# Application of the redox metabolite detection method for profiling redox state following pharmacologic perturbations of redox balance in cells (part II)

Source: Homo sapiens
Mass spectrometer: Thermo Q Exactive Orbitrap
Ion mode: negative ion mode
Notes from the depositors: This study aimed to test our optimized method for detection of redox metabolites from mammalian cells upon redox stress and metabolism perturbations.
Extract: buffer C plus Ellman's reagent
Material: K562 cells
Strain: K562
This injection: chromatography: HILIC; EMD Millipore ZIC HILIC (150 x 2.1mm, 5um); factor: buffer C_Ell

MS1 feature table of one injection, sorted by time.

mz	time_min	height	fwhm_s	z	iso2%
521.992	3.20	2.9e5	10	1	-
198.990	3.20	1.9e5	15	-	-
199.983	3.20	1.5e5	11	-	-
415.024	3.20	1.3e5	15	-	-
287.997	3.20	1.1e5	18	-	-
323.909	3.20	1.1e5	9	-	-
165.993	3.20	1.0e5	56	-	-
533.992	3.20	1.0e5	11	-	-
729.091	3.20	9.3e4	11	-	-
379.144	3.20	9.1e4	18	-	-
137.024	3.20	8.6e4	13	-	-
254.013	3.20	7.1e4	7	-	-
391.005	3.20	7.0e4	9	-	-
154.015	3.20	6.6e4	13	-	-
176.039	3.23	8.6e5	15	-	-
378.989	3.23	5.5e5	16	1	6
288.109	3.23	4.4e5	11	1	-
195.004	3.23	3.3e5	69	-	-
127.030	3.23	3.1e5	9	-	-
178.984	3.23	2.4e5	30	-	-
353.072	3.23	1.8e5	11	-	-
101.024	3.23	1.3e5	17	-	-
376.035	3.23	1.3e5	14	-	-
219.969	3.23	1.0e5	41	-	-
181.051	3.23	9.9e4	9	-	-
75.009	3.23	8.9e4	15	-	-
87.009	3.23	7.8e4	43	-	-
235.134	3.23	7.7e4	13	-	-
135.002	3.23	7.6e4	9	-	-
213.982	3.23	7.5e4	11	-	-
307.989	3.23	6.4e4	15	-	-
353.032	3.25	6.1e4	13	-	-
152.971	3.27	8.1e5	32	1	-
290.979	3.27	6.7e5	18	1	-
322.908	3.27	6.6e5	19	-	-
151.964	3.27	6.1e5	32	-	-
392.987	3.27	5.3e5	17	1	10
480.892	3.27	2.4e5	16	1	21
462.900	3.27	1.8e5	20	-	-
242.013	3.27	1.3e5	12	-	-
639.198	3.27	1.1e5	28	-	-
161.046	3.27	9.8e4	9	-	-
220.019	3.27	9.7e4	4	-	-
116.960	3.27	9.2e4	17	-	-
301.995	3.27	8.8e4	15	-	-
223.980	3.27	8.3e4	12	-	-
125.036	3.27	7.7e4	11	-	-
595.207	3.27	6.5e4	11	-	-
91.022	3.30	1.1e6	38	-	-
81.046	3.30	8.2e5	139	-	-
111.009	3.30	4.0e5	41	-	-
144.067	3.30	2.4e5	15	-	-
449.970	3.30	1.2e5	38	-	-
143.071	3.30	1.0e5	11	-	-
229.987	3.30	7.6e4	6	-	-
130.051	3.30	6.2e4	11	-	-
458.876	3.32	8.5e4	12	-	-
168.966	3.34	2.6e5	24	-	-
169.008	3.34	2.5e5	67	-	-
363.109	3.34	2.3e5	20	1	-
211.061	3.34	2.2e5	15	-	-
267.124	3.34	1.6e5	29	-	-
177.997	3.34	1.5e5	19	-	-
232.119	3.34	1.2e5	13	-	-
130.023	3.34	1.1e5	19	-	-
414.920	3.34	1.0e5	17	-	-
223.029	3.34	8.3e4	11	-	-
262.919	3.34	8.3e4	7	-	-
493.997	3.34	7.7e4	6	-	-
292.975	3.34	7.6e4	15	-	-
103.999	3.34	7.1e4	11	-	-
90.971	3.34	6.8e4	26	-	-
351.103	3.38	8.0e5	29	-	-
167.989	3.38	8.0e5	21	1	-
204.981	3.38	3.2e5	11	-	-
179.001	3.38	2.3e5	11	-	-
117.019	3.38	2.0e5	36	-	-
321.985	3.38	1.8e5	17	-	-
262.975	3.38	1.2e5	5	-	-
558.836	3.38	9.8e4	15	-	-
230.138	3.38	9.0e4	6	-	-
249.150	3.38	7.9e4	13	-	-
270.008	3.39	1.3e5	10	-	-
401.953	3.39	6.0e4	6	-	-
398.952	3.41	6.7e5	21	1	48
89.024	3.41	4.0e5	84	-	-
216.933	3.41	2.7e5	26	-	-
465.901	3.41	1.6e5	9	-	-
575.093	3.41	1.2e5	14	-	-
117.035	3.41	1.0e5	11	-	-
133.042	3.41	9.4e4	15	-	-
340.204	3.41	8.1e4	32	-	-
694.895	3.41	8.1e4	6	-	-
271.985	3.41	7.8e4	4	-	-
367.097	3.41	7.0e4	15	-	-
220.147	3.41	6.8e4	6	-	-
240.997	3.41	6.1e4	6	-	-
136.004	3.45	9.8e5	11	-	-
76.970	3.45	2.4e5	92	-	-
326.188	3.45	2.0e5	57	-	-
105.022	3.45	1.9e5	9	-	-
413.960	3.45	1.8e5	17	-	-
426.890	3.45	1.7e5	6	-	-
488.913	3.45	1.1e5	11	-	-
464.894	3.45	8.1e4	6	-	-
273.125	3.45	8.1e4	11	-	-
227.140	3.45	7.7e4	11	-	-
327.182	3.45	6.5e4	4	-	-
261.149	3.45	6.4e4	4	-	-
308.116	3.48	5.4e5	28	-	-
167.994	3.48	3.7e5	19	-	-
145.051	3.48	3.5e5	11	-	-
152.982	3.48	3.3e5	11	-	-
200.966	3.48	2.9e5	17	-	-
552.936	3.48	2.8e5	8	-	-
151.999	3.48	2.4e5	13	-	-
352.106	3.48	1.8e5	21	-	-
238.128	3.48	1.8e5	9	-	-
404.165	3.48	1.2e5	8	-	-
427.178	3.48	1.1e5	5	-	-
255.089	3.50	5.7e5	16	-	-
87.045	3.52	1.1e6	19	-	-
124.991	3.52	9.0e5	13	-	-
128.035	3.52	6.9e5	124	-	-
113.960	3.52	5.5e5	6	-	-
307.961	3.52	3.4e5	17	-	-
169.014	3.52	2.9e5	11	-	-
267.091	3.52	2.4e5	20	-	-
450.916	3.52	1.6e5	11	-	-
427.172	3.52	1.2e5	11	-	-
250.145	3.52	1.1e5	6	-	-
373.084	3.52	9.4e4	19	-	-
152.982	3.55	6.6e5	13	-	-
342.599	3.55	2.9e5	9	-	-
135.971	3.55	2.6e5	36	-	-
95.991	3.55	1.8e5	9	-	-
281.090	3.55	1.7e5	9	-	-
139.964	3.59	7.5e5	26	-	-
73.029	3.59	5.4e5	26	-	-
229.135	3.59	5.2e5	21	-	-
188.953	3.59	2.9e5	11	-	-
98.991	3.59	2.4e5	9	-	-
294.969	3.59	2.2e5	6	-	-
268.046	3.59	1.6e5	6	-	-
638.027	3.59	1.5e5	11	-	-
297.047	3.59	1.5e5	13	-	-
153.989	3.62	8.4e5	13	-	-
150.056	3.62	5.4e5	15	-	-
111.986	3.62	4.7e5	13	-	-
85.029	3.62	3.9e5	43	-	-
92.998	3.62	2.9e5	9	-	-
264.161	3.62	1.9e5	4	-	-
592.755	3.62	1.6e5	9	-	-
375.940	3.62	1.2e5	17	-	-
143.108	3.66	9.5e5	32	-	-
106.736	3.66	6.0e5	21	-	-
108.975	3.66	5.4e5	19	-	-
167.958	3.66	4.0e5	15	-	-
200.956	3.66	3.8e5	17	-	-
898.851	3.66	3.7e5	15	-	-
335.947	3.66	3.7e5	16	-	-
97.983	3.66	3.5e5	15	-	-
293.953	3.66	3.1e5	14	-	-
322.980	3.66	3.1e5	16	-	-
137.036	3.66	2.9e5	11	-	-
279.233	3.66	2.8e5	9	-	-
84.975	3.66	2.8e5	19	-	-
120.009	3.66	2.7e5	26	-	-
426.705	3.66	2.6e5	11	-	-
230.962	3.66	2.5e5	12	-	-
263.955	3.66	2.2e5	13	-	-
341.957	3.66	2.0e5	11	-	-
448.919	3.68	8.9e5	27	1	-
177.023	3.70	9.6e5	15	-	-
152.984	3.70	7.2e5	11	-	-
155.976	3.70	6.9e5	23	-	-
113.960	3.70	6.1e5	17	-	-
127.968	3.70	4.1e5	17	-	-
140.971	3.70	3.8e5	15	-	-
229.130	3.70	3.1e5	8	-	-
427.177	3.70	2.7e5	11	-	-
96.999	3.70	2.6e5	19	-	-
231.955	3.70	2.1e5	6	-	-
258.977	3.70	2.1e5	11	-	-
308.960	3.70	2.0e5	17	-	-
402.968	3.70	1.9e5	8	-	-
284.268	3.70	1.8e5	6	-	-
426.977	3.73	8.6e5	17	-	-
184.968	3.73	8.3e5	15	-	-
153.007	3.73	8.2e5	19	-	-
191.020	3.73	7.2e5	41	-	-
141.955	3.73	5.6e5	19	-	-
383.952	3.73	4.4e5	17	-	-
126.990	3.73	4.4e5	21	-	-
404.930	3.73	4.2e5	8	-	-
80.980	3.73	3.2e5	11	-	-
83.991	3.73	3.0e5	21	-	-
144.959	3.73	2.8e5	19	-	-
340.954	3.75	9.4e5	25	-	-
155.963	3.77	8.6e5	26	-	-
92.014	3.77	7.9e5	21	-	-
426.890	3.77	3.7e5	13	-	-
528.859	3.77	2.6e5	4	-	-
340.963	3.77	2.2e5	4	-	-
844.898	3.80	1.1e6	13	-	-
153.988	3.80	9.9e5	8	-	-
187.960	3.80	9.8e5	26	-	-
302.967	3.80	8.3e5	8	-	-
166.051	3.80	5.4e5	15	-	-
333.092	3.87	9.8e5	10	-	-
384.944	3.87	4.0e5	25	-	-
291.949	3.91	6.5e5	6	-	-
395.055	3.93	4.5e5	8	-	-
814.921	3.94	9.3e5	8	-	-
229.998	4.01	9.7e5	6	-	-
259.966	4.10	4.2e5	8	-	-
258.497	4.17	3.5e5	11	-	-
258.548	4.46	4.8e5	11	-	-
259.963	4.79	1.0e6	11	-	-
395.016	4.79	9.6e5	9	-	-
342.097	4.79	7.1e5	7	-	-
685.206	4.83	5.9e5	4	-	-
311.169	4.86	7.1e5	14	-	-
396.934	4.86	6.2e5	13	-	-
175.025	4.86	6.0e5	11	-	-
144.067	4.86	5.7e5	11	-	-
184.023	4.86	5.3e5	13	-	-
494.891	4.90	1.0e6	20	-	-
283.264	4.92	5.7e5	13	-	-
594.979	4.93	7.2e5	18	-	-
306.971	4.93	4.5e5	6	-	-
244.008	4.93	3.5e5	9	-	-
322.989	4.93	3.4e5	9	-	-
227.202	4.97	6.0e5	5	-	-
82.996	4.97	2.9e5	11	-	-
281.249	5.00	1.0e6	67	-	-
229.011	5.00	3.9e5	6	-	-
94.996	5.00	3.5e5	17	-	-
154.981	5.00	3.3e5	23	-	-
305.979	5.00	3.0e5	6	-	-
394.759	5.02	3.6e5	15	-	-
530.018	5.02	1.0e5	9	-	-
394.878	5.04	6.5e5	10	-	-
168.984	5.04	4.8e5	6	-	-
231.995	5.04	2.7e5	11	-	-
478.927	5.04	2.7e5	9	-	-
592.003	5.04	2.4e5	11	-	-
395.168	5.04	2.2e5	9	-	-
606.052	5.06	2.3e5	4	-	-
196.041	5.07	6.2e5	26	-	-
325.185	5.07	5.5e5	85	-	-
123.009	5.07	5.3e5	19	-	-
293.176	5.07	4.7e5	11	-	-
199.022	5.07	4.5e5	11	-	-
247.011	5.07	4.1e5	23	-	-
196.029	5.07	3.8e5	13	-	-
84.331	5.07	3.8e5	28	-	-
233.155	5.07	2.5e5	7	-	-
228.001	5.09	4.6e5	19	-	-
307.004	5.09	1.5e5	9	-	-
310.977	5.09	6.6e4	9	-	-
84.333	5.11	4.9e5	30	-	-
339.201	5.11	4.6e5	17	-	-
112.987	5.11	4.3e5	9	-	-
158.998	5.11	4.3e5	11	-	-
199.171	5.11	4.2e5	11	-	-
214.010	5.11	3.8e5	17	-	-
446.955	5.11	3.7e5	11	-	-
834.905	5.11	3.4e5	23	-	-
178.992	5.11	3.3e5	9	-	-
235.122	5.11	3.3e5	15	-	-
261.010	5.11	2.5e5	9	-	-
417.951	5.11	2.3e5	9	-	-
625.952	5.13	2.6e5	19	-	-
255.233	5.15	9.9e5	79	1	-
73.030	5.15	6.6e5	81	-	-
91.040	5.15	6.0e5	9	-	-
187.023	5.15	5.2e5	28	-	-
231.012	5.15	4.9e5	9	-	-
95.014	5.15	4.7e5	21	-	-
274.998	5.15	3.8e5	11	-	-
316.040	5.15	3.6e5	17	-	-
395.015	5.15	3.0e5	11	-	-
257.871	5.15	2.3e5	9	-	-
81.046	5.18	5.7e5	43	-	-
362.970	5.18	5.4e5	9	-	-
122.001	5.18	3.7e5	28	-	-
306.967	5.18	2.6e5	10	-	-
336.020	5.18	2.6e5	7	-	-
246.024	5.18	2.0e5	9	-	-
394.885	5.18	1.9e5	15	-	-
328.046	5.18	1.8e5	6	-	-
595.983	5.18	1.5e5	6	-	-
320.007	5.20	2.0e5	16	-	-
761.971	5.22	8.5e5	32	-	-
103.040	5.22	8.0e5	19	-	-
394.924	5.22	3.8e5	6	-	-
275.029	5.22	3.6e5	6	-	-
290.013	5.22	2.7e5	11	-	-
271.035	5.22	2.5e5	9	-	-
322.989	5.22	2.0e5	9	-	-
235.171	5.22	1.8e5	13	-	-
427.940	5.22	1.5e5	6	-	-
394.753	5.22	1.3e5	7	-	-
297.244	5.22	1.0e5	11	-	-
143.108	5.25	9.6e5	121	-	-
365.992	5.25	6.0e5	35	-	-
363.017	5.25	4.1e5	21	-	-
362.975	5.25	3.7e5	9	-	-
228.025	5.25	3.4e5	11	-	-
297.153	5.25	1.5e5	23	-	-
116.035	5.25	1.5e5	15	-	-
277.018	5.29	8.2e5	29	-	-
171.139	5.29	5.2e5	207	-	-
158.998	5.29	4.7e5	9	-	-
781.956	5.29	3.9e5	19	-	-
80.965	5.29	3.4e5	41	-	-
116.929	5.29	1.4e5	9	-	-
278.012	5.32	4.0e5	27	-	-
556.025	5.32	3.2e5	20	-	-
87.045	5.32	2.8e5	23	-	-
748.981	5.32	2.7e5	17	-	-
820.575	5.32	2.6e5	47	-	-
554.009	5.32	2.4e5	31	-	-
351.012	5.32	2.3e5	62	-	-
80.780	5.32	2.2e5	17	-	-
286.920	5.32	1.9e5	9	-	-
367.007	5.32	1.7e5	23	-	-
241.218	5.32	1.6e5	13	-	-
297.048	5.32	1.6e5	24	-	-
263.023	5.32	1.6e5	13	-	-
326.188	5.32	1.5e5	28	-	-
264.161	5.32	1.4e5	9	-	-
474.958	5.32	1.3e5	6	-	-
422.230	5.32	1.2e5	9	-	-
626.955	5.32	1.0e5	11	-	-
366.996	5.32	9.3e4	9	-	-
406.993	5.32	9.1e4	11	-	-
380.987	5.32	9.0e4	9	-	-
248.003	5.32	8.3e4	6	-	-
574.082	5.34	1.0e5	13	-	-
780.953	5.36	7.6e5	30	-	-
132.092	5.36	4.0e5	13	-	-
294.994	5.36	3.2e5	6	-	-
275.029	5.36	3.0e5	4	-	-
593.979	5.36	2.9e5	22	-	-
275.027	5.36	2.3e5	11	-	-
253.218	5.36	1.9e5	13	-	-
425.990	5.36	1.8e5	19	-	-
463.921	5.36	1.5e5	15	-	-
337.013	5.36	1.2e5	13	-	-
395.053	5.36	1.1e5	11	-	-
238.128	5.36	1.1e5	6	-	-
232.007	5.36	9.1e4	9	-	-
147.030	5.39	6.2e5	17	-	-
131.084	5.39	3.0e5	13	-	-
83.014	5.39	1.7e5	13	-	-
347.044	5.39	1.1e5	4	-	-
295.886	5.39	8.6e4	9	-	-
460.901	5.39	8.1e4	6	-	-
91.022	5.43	9.1e5	68	-	-
553.005	5.43	8.2e5	22	-	-
384.976	5.43	8.0e5	32	1	-
462.919	5.43	4.9e5	13	-	-
89.014	5.43	3.7e5	17	-	-
89.046	5.43	3.5e5	9	-	-
76.970	5.43	2.0e5	45	-	-
352.991	5.43	1.3e5	9	-	-
279.233	5.43	1.2e5	15	-	-
223.029	5.43	1.1e5	6	-	-
366.988	5.43	9.3e4	9	-	-
319.598	5.43	8.8e4	6	-	-
89.002	5.47	7.5e5	13	-	-
134.047	5.47	2.5e5	56	-	-
118.005	5.47	2.4e5	13	-	-
264.044	5.47	1.3e5	13	-	-
418.943	5.47	1.2e5	13	-	-
394.916	5.47	1.2e5	9	-	-
606.054	5.47	1.1e5	28	-	-
278.020	5.47	1.1e5	6	-	-
395.942	5.47	1.0e5	15	-	-
628.038	5.47	8.9e4	6	-	-
395.182	5.47	8.8e4	4	-	-
265.148	5.47	7.7e4	6	-	-
89.047	5.50	7.1e5	13	-	-
587.997	5.50	4.8e5	19	-	-
89.038	5.50	2.6e5	11	-	-
802.934	5.50	2.4e5	24	-	-
311.995	5.50	1.8e5	6	-	-
598.083	5.54	1.6e5	15	-	-
258.079	5.54	1.2e5	9	-	-
340.204	5.54	1.1e5	11	-	-
608.975	5.54	9.9e4	4	-	-
460.971	5.54	9.9e4	6	-	-
457.942	5.54	7.7e4	6	-	-
263.041	5.57	9.3e5	20	-	-
89.033	5.57	4.7e5	17	-	-
88.909	5.57	1.8e5	19	-	-
257.089	5.57	1.6e5	13	-	-
239.140	5.57	1.6e5	13	-	-
